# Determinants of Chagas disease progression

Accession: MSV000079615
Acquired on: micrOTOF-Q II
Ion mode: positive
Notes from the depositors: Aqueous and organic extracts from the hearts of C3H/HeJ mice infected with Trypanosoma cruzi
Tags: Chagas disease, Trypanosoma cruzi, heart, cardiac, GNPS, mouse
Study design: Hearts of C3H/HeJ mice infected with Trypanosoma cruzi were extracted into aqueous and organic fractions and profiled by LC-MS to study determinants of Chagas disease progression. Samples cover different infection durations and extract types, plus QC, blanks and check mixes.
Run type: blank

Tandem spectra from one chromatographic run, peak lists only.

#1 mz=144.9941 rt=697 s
data <- data.frame(MZ = c(122.1008, 124.0995, 132.1061, 104.0751, 123.1020, 106.0734, 134.1102),
  I = c(1000, 421, 302, 108, 63, 60, 44))

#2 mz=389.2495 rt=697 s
data <- data.frame(MZ = c(387.6458, 317.5072, 345.6040, 221.2612, 331.5497),
  I = c(1000, 134, 116, 103, 90))

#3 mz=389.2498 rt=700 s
data <- data.frame(MZ = c(387.6440, 255.4192, 317.5152, 386.7127, 331.5456, 287.4360),
  I = c(1000, 180, 173, 145, 118, 107))

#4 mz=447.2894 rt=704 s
data <- data.frame(MZ = c(445.7446, 149.1800, 444.7750),
  I = c(1000, 57, 27))

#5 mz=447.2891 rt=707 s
data <- data.frame(MZ = c(445.7456, 351.6645, 444.8893, 444.7439),
  I = c(1000, 41, 34, 30))

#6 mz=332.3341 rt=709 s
data <- data.frame(MZ = c(91.0844, 329.2614, 330.2655),
  I = c(1000, 174, 144))

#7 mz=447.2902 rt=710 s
data <- data.frame(MZ = c(445.3800, 277.1638, 293.1622, 345.2536, 279.1703, 273.2190, 295.1799, 445.0451, 445.2193, 278.1765, 389.3011),
  I = c(1000, 349, 110, 84, 74, 61, 39, 39, 38, 34, 29))

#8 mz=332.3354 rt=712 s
data <- data.frame(MZ = c(91.0859, 329.2537, 259.1901),
  I = c(1000, 650, 239))

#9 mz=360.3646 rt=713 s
data <- data.frame(MZ = c(357.3307, 91.0868, 313.2611, 358.3360, 255.2163, 315.1973, 301.2145),
  I = c(1000, 908, 469, 429, 398, 398, 296))

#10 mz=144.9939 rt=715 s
data <- data.frame(MZ = c(122.1004, 124.0992, 132.1049, 104.0713, 134.1040, 123.1052, 106.0708),
  I = c(1000, 574, 344, 272, 111, 78, 52))

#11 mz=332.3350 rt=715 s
data <- data.frame(MZ = c(240.5111, 91.1595, 241.5141, 273.4282, 329.5236, 238.4877, 92.1668, 330.5323),
  I = c(1000, 267, 160, 91, 75, 73, 65, 61))

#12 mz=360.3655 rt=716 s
data <- data.frame(MZ = c(268.5719, 91.1595, 313.5110, 269.5773, 358.6247, 255.4191, 357.6224, 92.1658, 314.5191),
  I = c(1000, 611, 237, 185, 103, 99, 97, 95, 92))

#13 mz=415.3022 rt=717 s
data <- data.frame(MZ = c(371.6060, 249.3323, 413.7260, 313.5199, 345.5378, 329.5237),
  I = c(1000, 509, 246, 156, 110, 72))

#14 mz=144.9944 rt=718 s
data <- data.frame(MZ = c(122.0998, 124.0998, 132.1046, 104.0728, 134.1034, 106.0739, 123.1049),
  I = c(1000, 545, 379, 203, 187, 138, 32))

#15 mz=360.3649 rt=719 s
data <- data.frame(MZ = c(268.5746, 91.1584, 313.5126, 357.6201, 269.5771, 358.6211, 287.4290, 95.1525, 314.5057, 255.4127, 289.4609, 358.7477),
  I = c(1000, 372, 217, 170, 124, 108, 73, 63, 56, 45, 45, 45))

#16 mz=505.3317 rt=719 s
data <- data.frame(MZ = c(502.8183, 502.2965, 411.7368, 337.3385, 503.2644, 449.6974),
  I = c(1000, 846, 526, 487, 449, 333))

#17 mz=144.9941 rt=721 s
data <- data.frame(MZ = c(122.0997, 132.1048, 124.0996, 104.0734, 134.1078, 106.0663, 105.0729),
  I = c(1000, 481, 462, 241, 101, 60, 32))

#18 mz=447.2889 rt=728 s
data <- data.frame(MZ = c(445.7409, 444.8692, 444.7321),
  I = c(1000, 57, 52))

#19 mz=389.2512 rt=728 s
data <- data.frame(MZ = c(387.6371, 287.4339),
  I = c(1000, 150))

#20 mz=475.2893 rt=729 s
data <- data.frame(MZ = c(429.7051, 472.8636, 472.7573, 471.7926, 430.7170),
  I = c(1000, 117, 105, 102, 76))

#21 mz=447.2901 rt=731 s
data <- data.frame(MZ = c(445.7418, 443.7678, 444.8595),
  I = c(1000, 55, 31))

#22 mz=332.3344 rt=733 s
data <- data.frame(MZ = c(240.5125, 91.1580, 241.5140, 329.5177, 330.5237, 242.5245),
  I = c(1000, 185, 130, 107, 77, 55))

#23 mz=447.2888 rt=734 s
data <- data.frame(MZ = c(445.7399, 443.7808, 444.8806),
  I = c(1000, 66, 53))

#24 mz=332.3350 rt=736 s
data <- data.frame(MZ = c(240.5109, 241.5150, 91.1609, 329.5281, 330.5150, 330.6405),
  I = c(1000, 231, 194, 162, 84, 80))

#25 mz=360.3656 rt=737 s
data <- data.frame(MZ = c(268.5702, 91.1590, 313.5139, 357.6078, 269.5737, 314.5195),
  I = c(1000, 493, 239, 88, 85, 63))

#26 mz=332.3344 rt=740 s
data <- data.frame(MZ = c(240.5110, 91.1611, 241.5247, 330.5306),
  I = c(1000, 220, 144, 47))

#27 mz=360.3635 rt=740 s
data <- data.frame(MZ = c(268.5732, 91.1589, 357.6119, 269.5776, 313.5089, 279.4414, 270.5842),
  I = c(1000, 244, 203, 194, 143, 41, 35))

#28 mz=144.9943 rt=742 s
data <- data.frame(MZ = c(122.0993, 124.0999, 104.0741, 132.1016, 134.1048, 123.1046, 106.0703),
  I = c(1000, 457, 199, 185, 125, 42, 41))

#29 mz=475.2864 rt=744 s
data <- data.frame(MZ = c(429.7118, 473.7811, 472.7612, 430.7093, 472.9796, 415.6890),
  I = c(1000, 444, 270, 162, 118, 99))

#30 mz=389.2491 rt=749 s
data <- data.frame(MZ = c(387.6276, 233.3181, 313.5117, 386.6957, 170.3595),
  I = c(1000, 186, 157, 123, 105))

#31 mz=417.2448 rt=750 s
data <- data.frame(MZ = c(415.7140, 414.0452),
  I = c(1000, 36))

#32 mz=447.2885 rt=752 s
data <- data.frame(MZ = c(445.7359, 444.7337),
  I = c(1000, 91))

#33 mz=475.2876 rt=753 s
data <- data.frame(MZ = c(429.7073, 473.7858, 232.9159, 471.8319),
  I = c(1000, 601, 231, 144))

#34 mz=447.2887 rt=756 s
data <- data.frame(MZ = c(445.7404, 444.7784, 441.0728, 339.1809),
  I = c(1000, 86, 57, 44))

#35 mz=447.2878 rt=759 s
data <- data.frame(MZ = c(445.7361, 376.2741, 444.7675, 444.9023),
  I = c(1000, 56, 53, 39))

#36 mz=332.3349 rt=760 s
data <- data.frame(MZ = c(240.5133, 91.1596, 241.5160, 329.5244, 242.5196, 330.5257, 285.4423),
  I = c(1000, 441, 187, 104, 53, 48, 44))

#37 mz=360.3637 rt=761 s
data <- data.frame(MZ = c(268.5728, 91.1612, 269.5769, 313.5083, 357.6136, 358.6126, 314.5222, 331.5309, 255.4316, 270.5950),
  I = c(1000, 182, 146, 104, 82, 75, 55, 40, 35, 35))

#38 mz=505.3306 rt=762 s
data <- data.frame(MZ = c(433.6975, 413.6697, 457.7346, 461.8445, 502.8946),
  I = c(1000, 908, 852, 574, 537))

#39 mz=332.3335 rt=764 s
data <- data.frame(MZ = c(240.5119, 91.1585, 241.5150, 92.1631, 329.5229, 330.5351, 100.2263, 259.4148),
  I = c(1000, 374, 175, 142, 118, 86, 72, 72))

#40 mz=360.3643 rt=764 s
data <- data.frame(MZ = c(268.5730, 91.1597, 357.6262, 269.5801, 314.5258, 305.4645, 315.5077, 358.6176, 299.4819, 313.5152),
  I = c(1000, 456, 198, 189, 121, 109, 93, 87, 73, 59))

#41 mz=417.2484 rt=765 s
data <- data.frame(MZ = c(415.7137, 371.6137, 249.3298, 313.5176, 315.4654, 277.3894, 372.6119, 347.5334, 361.5492),
  I = c(1000, 194, 100, 61, 40, 30, 28, 23, 22))

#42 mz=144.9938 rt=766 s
data <- data.frame(MZ = c(122.0999, 104.0740, 124.0983, 132.1055, 134.1067, 106.0702, 123.0987),
  I = c(1000, 276, 243, 243, 67, 66, 37))

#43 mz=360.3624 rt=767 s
data <- data.frame(MZ = c(268.5718, 91.1596, 270.5740, 313.5077, 269.5738, 357.6111, 314.5182, 358.6332, 110.2177, 255.4092),
  I = c(1000, 465, 163, 125, 105, 84, 80, 80, 64, 41))

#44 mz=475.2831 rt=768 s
data <- data.frame(MZ = c(429.7067, 430.7068, 419.6819),
  I = c(1000, 366, 252))

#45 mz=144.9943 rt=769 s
data <- data.frame(MZ = c(122.0987, 132.1062, 124.0999, 104.0715, 134.1032, 106.0707),
  I = c(1000, 252, 232, 170, 115, 55))

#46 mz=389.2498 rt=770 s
data <- data.frame(MZ = c(387.6308, 287.4308, 319.4962),
  I = c(1000, 322, 192))

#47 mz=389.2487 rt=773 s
data <- data.frame(MZ = c(387.6286, 343.5474),
  I = c(1000, 119))

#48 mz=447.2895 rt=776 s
data <- data.frame(MZ = c(445.7383, 389.6555, 444.7543, 149.1875, 443.7643, 444.8835),
  I = c(1000, 64, 61, 52, 40, 38))

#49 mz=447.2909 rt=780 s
data <- data.frame(MZ = c(445.7389, 359.3621, 444.7511),
  I = c(1000, 57, 37))

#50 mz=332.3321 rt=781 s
data <- data.frame(MZ = c(240.5134, 91.1593, 241.5202, 92.1677, 136.2619, 329.5155, 229.3495, 330.5009),
  I = c(1000, 301, 140, 96, 65, 53, 40, 38))

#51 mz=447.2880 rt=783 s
data <- data.frame(MZ = c(445.7408, 229.1760, 444.7755, 444.8919, 399.6646),
  I = c(1000, 57, 56, 51, 46))

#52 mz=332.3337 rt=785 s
data <- data.frame(MZ = c(240.5122, 91.1592, 241.5157, 329.5213, 259.3915),
  I = c(1000, 532, 67, 62, 40))

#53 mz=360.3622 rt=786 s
data <- data.frame(MZ = c(268.5718, 91.1576, 269.5774, 313.5099, 357.6067, 255.4269, 314.5130, 270.5797, 303.4760),
  I = c(1000, 232, 204, 184, 93, 83, 74, 54, 50))

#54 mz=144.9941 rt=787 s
data <- data.frame(MZ = c(122.1002, 132.1049, 124.0993, 104.0726, 134.1039, 106.0658, 123.1011),
  I = c(1000, 566, 371, 345, 106, 47, 45))

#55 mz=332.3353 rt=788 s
data <- data.frame(MZ = c(240.5152, 91.1607, 241.5182, 329.5139, 92.1658),
  I = c(1000, 292, 265, 89, 45))

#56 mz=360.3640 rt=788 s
data <- data.frame(MZ = c(268.5704, 91.1587, 313.5109, 357.6149, 269.5788, 358.6062, 305.4624, 255.4123, 92.1658, 275.3882),
  I = c(1000, 695, 236, 224, 196, 164, 129, 125, 111, 75))

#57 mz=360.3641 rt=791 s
data <- data.frame(MZ = c(268.5690, 91.1585, 313.5104, 269.5816, 92.1657, 289.4542, 301.4566, 357.5977),
  I = c(1000, 453, 314, 167, 87, 83, 66, 64))

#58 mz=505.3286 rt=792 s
data <- data.frame(MZ = c(505.3332, 457.7180, 433.7034, 502.8391, 503.5994, 435.6832),
  I = c(1000, 927, 855, 582, 527, 473))

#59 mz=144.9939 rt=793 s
data <- data.frame(MZ = c(122.0995, 104.0719, 124.1002, 132.1067, 134.1020, 106.0721, 123.0993),
  I = c(1000, 330, 264, 231, 110, 84, 42))

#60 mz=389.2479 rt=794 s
data <- data.frame(MZ = c(387.6213, 331.5235),
  I = c(1000, 109))
